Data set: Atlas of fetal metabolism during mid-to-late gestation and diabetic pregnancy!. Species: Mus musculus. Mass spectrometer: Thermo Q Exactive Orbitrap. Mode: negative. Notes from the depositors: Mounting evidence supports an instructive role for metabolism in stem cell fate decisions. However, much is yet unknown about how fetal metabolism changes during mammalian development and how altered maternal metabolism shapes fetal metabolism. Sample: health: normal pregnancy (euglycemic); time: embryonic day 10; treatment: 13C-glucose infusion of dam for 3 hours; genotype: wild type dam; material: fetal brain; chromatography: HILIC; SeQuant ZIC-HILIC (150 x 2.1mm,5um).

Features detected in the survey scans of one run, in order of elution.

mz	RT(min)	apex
337.8974	23.58	2.3e4
167.0525	23.58	1.4e4
312.9922	23.58	9.0e3
211.1440	23.58	9.0e3
135.0649	23.58	7.4e3
183.0275	23.64	8.4e4
184.9369	23.64	4.6e4
182.9495	23.64	2.0e4
132.0288	23.64	9.5e3
186.9323	23.70	1.9e4
77.9682	23.70	1.3e4
223.1330	23.70	8.2e3
149.0594	23.70	7.6e3
540.8301	23.76	1.1e4
241.0712	23.76	9.3e3
97.0393	23.76	8.7e3
135.0285	23.76	8.4e3
336.8976	23.82	8.9e4
139.9367	23.82	3.2e4
396.0247	23.88	3.3e4
359.8793	23.88	9.0e3
221.1173	23.88	8.6e3
502.8454	23.88	8.4e3
136.9409	23.88	8.2e3
183.0027	23.88	8.1e3
109.0029	23.88	7.8e3
78.9654	23.88	7.7e3
182.8965	23.94	1.0e5
182.9287	23.94	3.4e4
184.8925	23.94	3.2e4
109.9405	23.94	1.2e4
141.9364	23.94	1.1e4
441.8705	23.94	9.5e3
398.0199	24.00	1.4e4
185.0292	24.00	1.4e4
439.8746	24.00	1.3e4
257.2388	24.00	1.1e4
458.8814	24.00	1.1e4
357.2999	24.00	8.0e3
374.0428	24.06	1.0e4
273.0757	24.06	7.4e3
182.9546	24.12	9.0e4
182.9984	24.12	2.9e4
166.0457	24.12	1.4e4
562.8552	24.12	1.1e4
160.0754	24.12	1.0e4
279.2322	24.12	1.0e4
291.1994	24.12	9.4e3
197.0812	24.12	7.1e3
182.9875	24.18	8.4e4
182.9409	24.18	1.4e4
518.8481	24.18	1.2e4
171.0189	24.18	7.5e3
440.8711	24.25	2.7e4
94.9692	24.25	2.5e4
79.9555	24.25	2.4e4
166.0294	24.25	1.9e4
483.8814	24.25	9.3e3
160.0237	24.25	8.8e3
207.0111	24.25	8.6e3
219.1392	24.25	7.7e3
299.2585	24.25	7.2e3
182.9360	24.30	9.9e4
94.9916	24.30	6.2e4
248.5810	24.30	9.3e3
409.0445	24.30	8.1e3
99.0067	24.30	7.4e3
480.8634	24.36	1.4e4
144.1098	24.36	1.0e4
298.1555	24.36	9.0e3
116.0784	24.36	8.2e3
211.1442	24.36	7.1e3
94.9701	24.42	1.7e4
167.0522	24.42	1.5e4
271.2273	24.42	9.0e3
423.9151	24.42	8.3e3
479.8669	24.42	7.5e3
142.0860	24.48	1.0e4
381.9041	24.48	1.0e4
141.0179	24.48	7.3e3
267.1082	24.48	7.3e3
125.0594	24.54	9.0e3
187.1325	24.54	9.0e3
153.0908	24.54	7.3e3
168.9881	24.60	7.2e3
380.9046	24.66	4.0e4
379.9081	24.73	2.3e4
254.1027	24.73	8.4e3
238.1208	24.73	7.3e3
514.0143	24.78	8.5e3
183.0297	24.84	8.7e4
185.0289	24.84	1.8e4
94.9823	24.84	1.4e4
320.9379	24.84	1.0e4
99.0065	24.84	7.4e3
345.9378	24.84	7.2e3
181.0856	24.84	7.2e3
182.9907	24.90	8.3e4
182.8987	24.90	7.0e4
184.9869	24.90	3.2e4
241.9642	24.90	2.1e4
94.9894	24.90	1.9e4
166.0762	24.90	1.9e4
169.0857	24.90	1.4e4
277.1835	24.90	1.1e4
462.8531	24.90	9.8e3
120.9951	24.90	8.6e3
301.9309	24.96	1.5e4
424.9117	24.96	1.3e4
401.8896	24.96	8.8e3
195.1018	24.96	7.1e3
166.0603	25.03	1.5e4
167.0525	25.08	1.8e4
111.0437	25.08	7.7e3
145.1220	25.08	7.5e3
165.9974	25.15	1.4e4
182.9423	25.15	1.3e4
158.9104	25.15	8.4e3
193.1067	25.15	8.3e3
184.8944	25.20	2.7e4
258.1128	25.20	9.9e3
221.0811	25.20	9.6e3
502.8454	25.20	8.8e3
240.1597	25.20	7.4e3
182.9982	25.26	2.4e4
184.0969	25.26	8.3e3
306.0758	25.26	7.5e3
109.0029	25.33	8.3e3
166.0469	25.38	1.4e4
197.0810	25.45	1.1e4
167.1177	25.45	8.6e3
196.0965	25.45	7.9e3
200.9406	25.45	7.1e3
182.9871	25.51	6.3e4
153.0908	25.51	7.3e3
387.9968	25.51	7.2e3
169.0855	25.57	1.2e4
186.0758	25.57	8.5e3
100.0026	25.57	7.2e3
380.8613	25.63	9.3e3
172.1409	25.63	8.2e3
279.2322	25.63	7.3e3
183.0279	25.69	1.0e5
182.8995	25.69	5.1e4
184.9881	25.69	2.9e4
166.0757	25.69	2.0e4
471.0080	25.69	8.0e3
169.0853	25.74	1.2e4
120.9951	25.74	7.4e3
182.9378	25.80	8.9e4
182.9275	25.80	2.3e4
94.9549	25.80	1.5e4
169.1219	25.80	1.2e4
265.0855	25.80	9.8e3
180.1020	25.80	8.8e3
149.0594	25.80	7.9e3
246.0565	25.80	7.5e3
454.1740	25.80	7.2e3
181.0605	25.80	7.1e3
194.9049	25.86	2.1e4
208.9338	25.86	1.1e4
187.1326	25.86	9.6e3
166.0310	25.92	2.0e4
94.9689	25.92	1.6e4
166.0605	25.92	1.5e4
198.0759	25.92	7.5e3
168.9880	25.92	7.5e3
182.9353	25.98	1.0e5
182.9301	25.98	3.8e4
184.9320	25.98	2.9e4
248.0794	25.98	2.6e4
167.0523	25.98	1.9e4
145.1220	25.98	7.6e3
129.0371	25.98	7.1e3
267.1082	25.98	7.1e3
184.9515	26.04	2.9e4
184.9857	26.04	2.6e4
144.9660	26.04	7.8e3
126.0910	26.04	7.7e3
502.8453	26.04	7.6e3
436.0373	26.10	8.7e3
112.9978	26.10	8.1e3
182.8964	26.16	9.8e4
182.9816	26.22	2.2e4
299.2585	26.22	7.4e3
182.9561	26.28	8.7e4
106.0396	26.28	3.3e4
241.0712	26.28	9.1e3
265.0855	26.28	7.3e3
195.1018	26.28	7.1e3
184.9517	26.33	2.8e4
79.9555	26.33	2.6e4
182.9876	26.40	8.9e4
166.0749	26.40	2.0e4
166.0818	26.40	8.6e3
219.1391	26.40	7.4e3
184.9332	26.45	3.4e4
184.9366	26.45	2.4e4
169.0857	26.51	1.1e4
144.1097	26.51	8.5e3
257.2388	26.51	8.0e3
167.0811	26.51	7.3e3
219.2096	26.63	7.8e3
208.0415	26.63	7.4e3
436.0375	26.69	8.7e3
172.0604	26.75	7.4e3
185.0260	26.81	3.5e4
167.0524	26.81	2.0e4
315.0539	26.87	7.4e3
126.0909	26.87	7.3e3
183.0017	26.93	1.0e4
166.0603	26.98	1.7e4
166.0473	27.04	1.2e4
273.0756	27.04	9.3e3
167.0523	27.10	1.7e4
156.9506	27.22	7.1e3
182.9462	27.28	2.6e4
183.0281	27.34	9.7e4
182.9257	27.34	1.5e4
166.0755	27.40	2.4e4
99.0067	27.40	8.5e3
125.0230	27.40	8.2e3
116.9271	27.46	1.3e5
194.9048	27.46	3.9e4
94.9690	27.51	1.3e4
184.9318	27.57	3.3e4
219.1385	27.63	8.3e3
154.0495	27.69	7.3e3
116.9270	27.75	3.4e4
